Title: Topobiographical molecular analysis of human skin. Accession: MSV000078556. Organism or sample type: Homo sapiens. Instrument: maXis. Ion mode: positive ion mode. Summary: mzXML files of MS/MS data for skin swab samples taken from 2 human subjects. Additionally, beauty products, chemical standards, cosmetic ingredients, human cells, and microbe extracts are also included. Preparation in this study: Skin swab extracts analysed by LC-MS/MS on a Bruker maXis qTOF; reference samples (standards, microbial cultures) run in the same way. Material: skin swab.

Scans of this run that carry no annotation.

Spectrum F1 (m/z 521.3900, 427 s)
• 521.383 1000
• 519.403 53
• 515.851 64
• 515.352 148
• 514.366 53
• 513.873 92
• 513.372 385
• 512.873 331
• 317.706 55
• 162.990 56

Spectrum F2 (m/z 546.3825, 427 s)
• 546.375 403
• 544.396 298
• 543.898 559
• 543.396 1000
• 540.901 124
• 537.356 321
• 536.393 171
• 535.384 244
• 534.881 362
• 311.298 127

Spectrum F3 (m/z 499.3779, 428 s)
• 499.372 1000
• 497.358 94
• 493.836 268
• 493.333 342
• 491.859 166
• 491.358 659
• 490.858 619
• 393.250 134
• 392.746 123
• 133.084 107

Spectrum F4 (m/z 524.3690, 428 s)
• 524.364 1000
• 522.385 234
• 521.885 515
• 521.384 714
• 515.344 444
• 513.867 289
• 513.370 374
• 512.871 471
• 276.153 181
• 133.084 175

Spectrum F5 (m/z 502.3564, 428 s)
• 500.372 354
• 499.873 785
• 499.371 883
• 494.338 272
• 493.836 662
• 493.334 906
• 491.857 370
• 491.359 1000
• 490.857 909
• 133.085 541

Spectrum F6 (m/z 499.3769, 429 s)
• 499.370 1000
• 497.361 105
• 493.836 208
• 493.333 335
• 491.862 196
• 491.357 458
• 490.857 877
• 221.137 90
• 177.108 78
• 133.085 142

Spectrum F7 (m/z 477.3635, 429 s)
• 477.359 750
• 471.822 226
• 471.322 467
• 469.846 185
• 469.346 610
• 468.845 1000
• 373.211 78
• 362.224 102
• 232.127 65
• 133.084 77

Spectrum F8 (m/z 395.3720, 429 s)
• 395.366 1000
• 275.269 72
• 241.193 70
• 173.128 105
• 159.115 184
• 146.101 63
• 145.100 114
• 137.131 76
• 133.100 92
• 117.068 163

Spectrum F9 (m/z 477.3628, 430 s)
• 477.357 811
• 471.825 192
• 471.323 617
• 469.847 182
• 469.344 485
• 468.847 1000
• 371.246 162
• 370.738 162
• 177.111 139
• 133.084 169

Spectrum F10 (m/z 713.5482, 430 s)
• 407.299 158
• 311.294 414
• 291.219 180
• 289.240 266
• 283.262 356
• 232.198 216
• 231.194 647
• 174.157 183
• 173.153 1000
• 115.110 547

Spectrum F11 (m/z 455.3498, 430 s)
• 449.810 294
• 449.309 748
• 447.834 125
• 447.333 885
• 446.831 1000
• 438.317 123
• 351.201 171
• 349.775 125
• 348.717 127
• 133.083 234

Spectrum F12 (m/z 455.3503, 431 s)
• 455.346 340
• 449.813 97
• 449.307 282
• 447.833 207
• 447.333 432
• 446.832 1000
• 438.315 70
• 348.714 79
• 340.205 104
• 133.083 180

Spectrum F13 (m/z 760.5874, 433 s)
• 760.577 1000
• 753.496 21
• 744.554 55
• 743.549 138
• 329.303 22
• 311.293 49
• 283.260 22
• 265.163 23
• 177.111 26
• 133.085 45

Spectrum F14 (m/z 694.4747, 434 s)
• 694.466 795
• 692.450 192
• 692.114 177
• 691.781 241
• 691.444 166
• 312.301 109
• 311.292 435
• 284.265 246
• 283.262 1000
• 133.085 225

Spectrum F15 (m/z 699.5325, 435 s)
• 699.524 1000
• 697.437 223
• 353.217 251
• 311.295 735
• 285.277 296
• 283.263 770
• 269.245 240
• 221.135 362
• 177.111 651
• 133.084 522

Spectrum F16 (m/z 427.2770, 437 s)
• 412.172 123
• 411.170 144
• 407.329 68
• 347.314 1000
• 285.279 102
• 239.185 68
• 226.215 86
• 152.100 123
• 151.096 736
• 133.083 134

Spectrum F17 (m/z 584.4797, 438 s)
• 584.471 580
• 575.885 69
• 568.448 145
• 567.444 372
• 371.226 100
• 311.293 104
• 285.275 87
• 284.265 211
• 283.262 1000
• 177.110 67

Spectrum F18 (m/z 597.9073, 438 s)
• 597.900 328
• 596.063 57
• 595.366 87
• 594.868 56
• 590.386 62
• 312.296 76
• 311.293 291
• 284.263 174
• 283.262 1000
• 133.085 52

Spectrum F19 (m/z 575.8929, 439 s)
• 575.886 337
• 572.850 53
• 311.294 91
• 285.268 44
• 284.265 173
• 283.262 1000
• 133.085 58

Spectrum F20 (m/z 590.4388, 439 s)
• 590.431 991
• 587.880 90
• 587.378 133
• 586.880 63
• 311.296 176
• 285.273 106
• 284.265 308
• 283.262 1000
• 252.125 61
• 133.085 105

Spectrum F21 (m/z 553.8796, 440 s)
• 553.874 371
• 550.836 44
• 545.357 56
• 311.289 73
• 284.266 210
• 283.262 1000
• 133.084 54

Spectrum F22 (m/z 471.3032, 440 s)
• 437.335 61
• 409.191 96
• 392.342 291
• 391.340 1000
• 231.121 77
• 197.219 66
• 196.125 88
• 195.121 164
• 177.113 83
• 133.085 127

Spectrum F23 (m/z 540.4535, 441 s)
• 540.446 382
• 524.422 136
• 523.419 550
• 329.303 47
• 327.200 99
• 285.274 59
• 284.265 195
• 283.263 1000
• 177.111 96
• 133.085 151

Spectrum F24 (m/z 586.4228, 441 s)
• 586.416 841
• 584.899 61
• 584.470 137
• 578.399 113
• 577.900 152
• 312.294 55
• 311.293 119
• 284.264 286
• 283.262 1000
• 133.085 99

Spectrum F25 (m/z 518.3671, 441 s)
• 518.360 417
• 512.825 103
• 512.326 142
• 510.851 70
• 510.349 155
• 509.849 338
• 284.264 199
• 283.262 1000
• 133.084 54

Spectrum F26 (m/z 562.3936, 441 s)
• 562.387 521
• 556.891 62
• 556.387 78
• 556.344 69
• 555.890 112
• 554.375 130
• 553.868 191
• 284.265 192
• 283.262 1000
• 133.087 75

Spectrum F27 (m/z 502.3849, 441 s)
• 502.379 891
• 305.157 48
• 284.266 244
• 283.262 1000
• 177.112 66
• 155.068 43
• 133.084 79

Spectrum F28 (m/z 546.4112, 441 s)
• 546.405 322
• 543.848 62
• 415.772 72
• 311.288 62
• 285.266 73
• 284.265 393
• 283.261 1000
• 239.237 64
• 177.111 73
• 133.085 80

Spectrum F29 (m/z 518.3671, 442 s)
• 518.361 531
• 513.326 44
• 512.829 110
• 512.325 202
• 510.847 61
• 510.348 241
• 509.847 413
• 284.266 254
• 283.263 1000
• 133.087 58

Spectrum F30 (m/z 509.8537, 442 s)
• 509.847 315
• 508.280 82
• 507.288 42
• 506.821 49
• 489.381 43
• 429.282 55
• 285.265 91
• 284.264 240
• 283.262 1000
• 133.086 53

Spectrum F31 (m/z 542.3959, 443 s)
• 542.389 777
• 540.448 50
• 536.857 50
• 536.351 99
• 534.880 49
• 534.377 205
• 533.875 288
• 284.265 234
• 283.263 1000
• 133.085 56

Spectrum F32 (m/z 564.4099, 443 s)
• 564.403 747
• 558.362 50
• 556.895 45
• 556.390 91
• 555.887 197
• 311.291 52
• 284.265 221
• 283.262 1000
• 133.086 67

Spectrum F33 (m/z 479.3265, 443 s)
• 477.810 61
• 477.310 103
• 476.810 137
• 476.277 101
• 469.304 89
• 468.801 151
• 468.296 133
• 284.264 171
• 283.263 1000
• 261.130 58

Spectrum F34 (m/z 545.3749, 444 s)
• 545.369 281
• 543.391 119
• 542.891 280
• 542.389 256
• 536.855 76
• 536.353 117
• 534.376 112
• 533.876 107
• 284.265 222
• 283.262 1000

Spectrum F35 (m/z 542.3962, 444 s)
• 542.390 652
• 536.351 108
• 534.875 47
• 534.377 127
• 533.876 221
• 311.295 40
• 284.265 216
• 283.263 1000
• 133.084 55

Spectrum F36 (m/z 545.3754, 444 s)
• 545.368 426
• 543.387 167
• 542.890 371
• 542.388 352
• 536.354 117
• 534.880 62
• 534.378 121
• 533.875 166
• 284.265 267
• 283.263 1000

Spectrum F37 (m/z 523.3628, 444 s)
• 523.355 278
• 520.876 228
• 520.375 212
• 514.842 82
• 514.339 110
• 512.865 72
• 512.364 101
• 511.863 100
• 284.265 201
• 283.262 1000

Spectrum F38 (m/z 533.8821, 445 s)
• 533.874 238
• 532.346 137
• 531.840 141
• 531.340 175
• 530.845 168
• 457.347 170
• 452.396 98
• 311.296 137
• 284.266 316
• 283.261 1000

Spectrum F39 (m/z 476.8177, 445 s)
• 474.834 101
• 474.323 205
• 468.796 214
• 468.295 208
• 465.820 142
• 441.326 136
• 284.266 275
• 283.261 1000
• 277.098 110
• 133.084 98

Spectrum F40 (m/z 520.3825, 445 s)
• 520.377 491
• 514.840 73
• 514.340 132
• 512.863 71
• 512.364 155
• 511.863 262
• 284.265 162
• 283.262 1000
• 133.086 43

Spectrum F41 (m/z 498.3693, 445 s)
• 498.363 244
• 492.828 125
• 492.326 171
• 490.854 71
• 490.349 160
• 489.850 197
• 284.265 220
• 283.262 1000

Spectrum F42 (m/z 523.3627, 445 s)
• 521.377 105
• 520.877 166
• 520.377 220
• 514.841 66
• 514.340 254
• 512.363 132
• 511.862 136
• 285.269 47
• 284.265 250
• 283.262 1000

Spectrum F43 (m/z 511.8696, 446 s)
• 511.864 265
• 509.835 59
• 509.323 73
• 508.824 101
• 435.367 193
• 311.290 53
• 284.265 157
• 283.262 1000
• 177.113 63
• 133.085 74

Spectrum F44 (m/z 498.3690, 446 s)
• 498.363 371
• 492.830 81
• 492.326 164
• 490.850 73
• 490.350 169
• 489.849 274
• 284.264 187
• 283.262 1000

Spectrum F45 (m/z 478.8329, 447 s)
• 478.826 370
• 476.849 53
• 476.349 78
• 470.815 125
• 470.314 258
• 468.335 72
• 467.836 133
• 284.265 221
• 283.263 1000

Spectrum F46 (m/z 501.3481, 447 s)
• 501.343 323
• 498.865 184
• 498.366 228
• 493.326 83
• 492.830 126
• 492.328 227
• 490.349 161
• 489.851 210
• 284.266 199
• 283.262 1000

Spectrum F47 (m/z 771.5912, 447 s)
• 312.294 160
• 311.293 338
• 289.234 233
• 232.198 110
• 231.195 613
• 175.132 143
• 174.155 143
• 173.152 1000
• 117.091 139
• 115.111 283

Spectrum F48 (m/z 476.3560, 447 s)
• 470.815 137
• 470.314 250
• 468.337 173
• 467.835 139
• 284.266 223
• 283.262 1000

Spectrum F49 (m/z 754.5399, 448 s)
• 754.532 772
• 738.509 118
• 737.503 260
• 312.294 41
• 311.294 223
• 285.268 44
• 284.265 194
• 283.263 1000

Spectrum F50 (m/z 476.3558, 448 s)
• 476.349 178
• 470.816 91
• 470.314 289
• 468.336 137
• 467.836 265
• 284.265 208
• 283.262 1000

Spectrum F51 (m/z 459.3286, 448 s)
• 457.815 85
• 457.348 243
• 456.812 122
• 456.284 101
• 448.799 70
• 448.300 221
• 284.264 226
• 283.263 1000
• 221.135 85
• 177.110 72

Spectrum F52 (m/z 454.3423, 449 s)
• 454.342 191
• 452.393 117
• 448.806 124
• 448.303 250
• 446.323 134
• 445.822 200
• 435.365 208
• 284.266 248
• 283.262 1000
• 109.101 115

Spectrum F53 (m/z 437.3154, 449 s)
• 435.302 206
• 434.772 368
• 434.274 439
• 426.784 240
• 419.243 125
• 285.270 153
• 284.263 259
• 283.262 1000
• 239.234 140
• 221.139 128

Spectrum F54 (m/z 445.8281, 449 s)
• 444.262 98
• 443.258 254
• 443.217 148
• 429.318 102
• 329.174 107
• 285.271 131
• 283.262 1000
• 243.016 102
• 230.146 107
• 107.084 102

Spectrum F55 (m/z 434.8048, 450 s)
• 426.787 155
• 426.289 301
• 424.311 112
• 423.811 109
• 417.335 140
• 284.266 325
• 283.262 1000
• 239.235 164
• 233.068 143
• 174.070 119

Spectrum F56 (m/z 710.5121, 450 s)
• 708.982 146
• 707.406 130
• 694.482 244
• 693.478 443
• 678.418 142
• 365.138 203
• 312.296 366
• 311.292 553
• 284.266 130
• 283.261 1000

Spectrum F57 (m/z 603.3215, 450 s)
• 603.316 1000
• 598.918 67
• 572.405 62
• 499.361 83
• 412.279 78
• 310.282 59
• 309.278 59
• 283.263 173
• 195.128 62
• 142.939 90

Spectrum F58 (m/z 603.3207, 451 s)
• 525.460 354
• 524.448 366
• 523.417 512
• 499.367 354
• 483.363 586
• 311.293 683
• 309.277 402
• 283.261 1000
• 239.091 378
• 162.989 391

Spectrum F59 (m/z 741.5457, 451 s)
• 741.536 147
• 733.467 58
• 415.340 45
• 311.292 115
• 284.265 126
• 283.262 1000
• 177.112 61
• 133.085 68

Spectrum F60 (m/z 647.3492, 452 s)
• 647.340 1000
• 645.406 47
• 528.397 39
• 527.390 161
• 337.102 34
• 311.293 36
• 285.847 30
• 243.117 36
• 239.086 43
• 142.936 60
